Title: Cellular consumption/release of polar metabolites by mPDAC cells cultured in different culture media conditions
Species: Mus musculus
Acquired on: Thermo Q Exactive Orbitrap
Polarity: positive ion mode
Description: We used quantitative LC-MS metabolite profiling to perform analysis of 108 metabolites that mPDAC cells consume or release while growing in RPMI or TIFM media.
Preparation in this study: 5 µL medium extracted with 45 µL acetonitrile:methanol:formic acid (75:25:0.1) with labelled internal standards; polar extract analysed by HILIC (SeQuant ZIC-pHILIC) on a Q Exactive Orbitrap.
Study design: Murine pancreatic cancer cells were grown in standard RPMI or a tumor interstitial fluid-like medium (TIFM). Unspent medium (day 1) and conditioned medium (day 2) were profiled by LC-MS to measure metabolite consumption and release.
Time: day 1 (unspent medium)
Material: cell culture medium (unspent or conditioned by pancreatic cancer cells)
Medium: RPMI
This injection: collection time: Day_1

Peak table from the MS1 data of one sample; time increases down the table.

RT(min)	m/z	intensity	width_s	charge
5.30	267.078	2.8e5	17	-
5.30	135.123	1.0e5	12	-
5.30	264.124	6.3e4	6	-
5.30	213.114	6.2e4	29	-
5.30	256.176	6.0e4	6	-
5.30	138.033	5.9e4	10	-
5.30	151.087	5.8e4	36	-
5.30	142.123	5.3e4	20	-
5.30	464.216	4.5e4	10	-
5.30	141.103	4.3e4	71	-
5.30	211.170	4.0e4	10	-
5.32	152.071	2.5e5	19	-
5.32	330.145	1.8e5	20	-
5.32	103.054	1.7e5	7	-
5.32	316.119	1.1e5	14	-
5.32	348.159	1.1e5	12	-
5.32	234.186	4.9e4	24	-
5.34	77.038	9.2e4	6	-
5.34	134.147	4.4e4	10	-
5.34	190.098	4.1e4	12	-
5.36	153.141	3.4e5	16	-
5.36	865.327	8.7e4	16	-
5.36	253.196	7.9e4	19	-
5.36	213.124	6.5e4	30	-
5.36	163.076	6.3e4	8	-
5.36	496.422	5.1e4	66	-
5.36	469.805	4.6e4	16	-
5.38	131.091	2.5e5	17	-
5.38	204.124	1.6e5	24	-
5.38	638.207	1.3e5	7	-
5.38	865.304	9.1e4	12	-
5.38	487.990	8.3e4	20	-
5.38	132.066	7.3e4	28	-
5.38	115.618	5.1e4	17	-
5.40	166.077	4.9e5	7	-
5.40	198.088	4.9e5	14	-
5.40	166.072	2.1e5	8	-
5.40	159.552	1.1e5	26	-
5.40	356.372	8.6e4	67	-
5.40	168.077	6.9e4	55	-
5.40	341.049	6.9e4	12	-
5.40	216.328	6.7e4	53	-
5.40	281.170	6.1e4	44	-
5.40	107.608	6.0e4	25	-
5.40	98.002	5.6e4	11	-
5.40	113.827	5.6e4	10	-
5.40	272.151	5.4e4	49	-
5.40	232.648	5.3e4	25	-
5.40	216.123	4.5e4	22	-
5.42	174.113	2.2e5	16	-
5.42	91.054	1.7e5	17	-
5.42	145.085	9.5e4	10	-
5.42	586.854	8.8e4	23	-
5.42	753.781	8.5e4	16	-
5.42	384.585	7.4e4	19	-
5.42	115.982	7.4e4	12	-
5.42	167.033	6.7e4	13	-
5.42	271.362	6.5e4	30	-
5.42	97.533	6.2e4	44	-
5.42	109.809	6.1e4	37	-
5.42	287.219	5.9e4	17	-
5.42	85.204	5.5e4	12	-
5.42	212.165	5.1e4	26	-
5.42	99.431	4.9e4	29	-
5.42	133.820	4.8e4	7	-
5.42	106.000	4.7e4	12	-
5.44	149.060	6.1e5	16	1
5.44	404.219	5.8e5	17	1
5.44	131.049	5.8e5	16	1
5.44	167.084	5.1e5	18	-
5.44	118.065	4.3e5	17	-
5.44	210.051	4.1e5	19	-
5.44	103.054	4.1e5	7	-
5.44	377.175	3.8e5	11	-
5.44	144.081	3.3e5	17	-
5.44	277.166	2.9e5	18	-
5.44	137.083	1.6e5	18	-
5.44	77.039	1.5e5	6	-
5.44	826.717	1.3e5	24	-
5.44	172.076	1.2e5	13	-
5.44	340.992	1.1e5	12	-
5.44	189.124	9.2e4	38	-
5.44	459.286	9.1e4	12	-
5.44	184.109	8.4e4	78	-
5.44	121.078	7.4e4	16	-
5.44	360.180	7.3e4	12	-
5.44	301.949	7.1e4	20	-
5.44	250.890	6.9e4	31	-
5.44	98.816	6.6e4	20	-
5.44	192.272	6.3e4	14	-
5.44	437.018	6.3e4	22	-
5.44	237.908	6.0e4	16	-
5.44	119.328	5.8e4	24	-
5.44	138.092	5.8e4	18	-
5.44	405.201	5.5e4	36	-
5.44	210.113	5.4e4	7	-
5.44	125.920	4.9e4	12	-
5.44	74.852	4.7e4	12	-
5.44	227.562	4.5e4	18	-
5.44	121.900	4.4e4	12	-
5.44	80.151	4.0e4	13	-
5.46	503.422	2.8e5	11	1
5.46	158.118	2.0e5	18	-
5.46	315.159	1.2e5	12	-
5.46	107.049	1.2e5	10	-
5.46	212.106	1.2e5	12	-
5.46	135.076	1.1e5	14	-
5.46	662.502	1.0e5	29	-
5.46	148.076	9.5e4	12	-
5.46	350.418	9.2e4	26	-
5.46	162.562	8.1e4	25	-
5.46	79.054	7.5e4	17	-
5.46	142.134	7.4e4	34	-
5.46	570.458	7.3e4	19	-
5.46	268.134	7.3e4	11	-
5.46	114.092	7.0e4	13	-
5.46	261.040	6.9e4	10	-
5.46	548.299	6.6e4	10	-
5.46	364.342	6.5e4	11	-
5.46	142.117	6.5e4	18	-
5.46	314.180	6.3e4	12	-
5.46	85.261	5.9e4	23	-
5.46	224.129	5.9e4	16	-
5.46	98.801	5.8e4	12	-
5.46	158.611	5.7e4	22	-
5.46	152.946	5.4e4	18	-
5.46	103.087	5.3e4	12	-
5.46	150.226	5.1e4	8	-
5.46	88.810	4.5e4	13	-
5.48	128.108	4.7e5	17	-
5.48	244.064	2.0e5	19	-
5.48	214.100	1.3e5	14	-
5.48	331.166	1.1e5	10	-
5.48	100.076	9.0e4	22	-
5.48	159.613	8.6e4	24	-
5.48	350.413	8.4e4	19	-
5.48	122.097	7.4e4	18	-
5.48	89.217	6.2e4	23	-
5.48	246.134	6.0e4	30	-
5.48	125.108	5.7e4	16	-
5.48	108.151	5.1e4	20	-
5.48	87.603	4.2e4	18	-
5.50	159.554	1.8e5	8	-
5.50	166.113	1.6e5	11	-
5.50	638.231	1.4e5	10	-
5.50	171.077	9.5e4	19	-
5.50	294.444	9.2e4	22	-
5.50	424.008	9.1e4	23	-
5.50	159.496	8.7e4	32	-
5.50	452.395	8.3e4	19	-
5.50	104.062	8.1e4	17	-
5.50	523.457	8.0e4	17	-
5.50	213.160	7.5e4	13	-
5.50	136.105	7.0e4	32	-
5.50	215.095	6.3e4	13	-
5.50	224.308	6.2e4	6	-
5.50	441.389	5.8e4	12	-
5.50	113.241	4.7e4	14	-
5.50	86.032	4.1e4	12	-
5.52	166.118	2.1e5	14	-
5.52	237.137	1.9e5	16	-
5.52	166.055	1.7e5	14	-
5.52	161.108	9.2e4	18	-
5.52	208.138	9.1e4	11	-
5.52	174.149	8.2e4	31	-
5.52	469.811	8.1e4	29	-
5.52	214.181	7.9e4	92	-
5.52	294.448	6.2e4	30	-
5.54	250.043	1.3e5	22	-
5.54	173.117	1.0e5	5	-
5.54	383.218	1.0e5	46	-
5.54	282.183	7.2e4	11	-
5.54	187.108	6.8e4	50	-
5.54	191.165	6.4e4	25	-
5.54	278.248	6.2e4	17	-
5.54	115.963	5.0e4	8	-
5.56	182.103	6.0e5	16	-
5.56	166.106	3.4e5	7	-
5.56	166.068	2.1e5	22	-
5.56	165.076	1.9e5	16	-
5.56	264.160	7.0e4	47	-
5.56	419.316	5.6e4	26	-
5.56	505.243	5.1e4	11	-
5.56	384.581	4.2e4	12	-
5.58	312.112	1.8e5	20	-
5.58	263.135	9.5e4	11	-
5.58	216.124	6.9e4	19	-
5.58	108.068	6.9e4	38	-
5.58	187.058	6.8e4	14	-
5.58	147.077	6.7e4	16	-
5.58	444.895	4.8e4	16	-
5.58	118.083	4.8e4	11	-
5.58	183.078	4.7e4	7	-
5.58	311.314	4.3e4	12	-
5.60	199.145	8.8e4	35	-
5.60	205.119	7.6e4	22	-
5.60	283.166	6.9e4	59	-
5.60	226.108	6.2e4	23	-
5.60	261.160	5.3e4	12	-
5.60	255.207	5.2e4	13	-
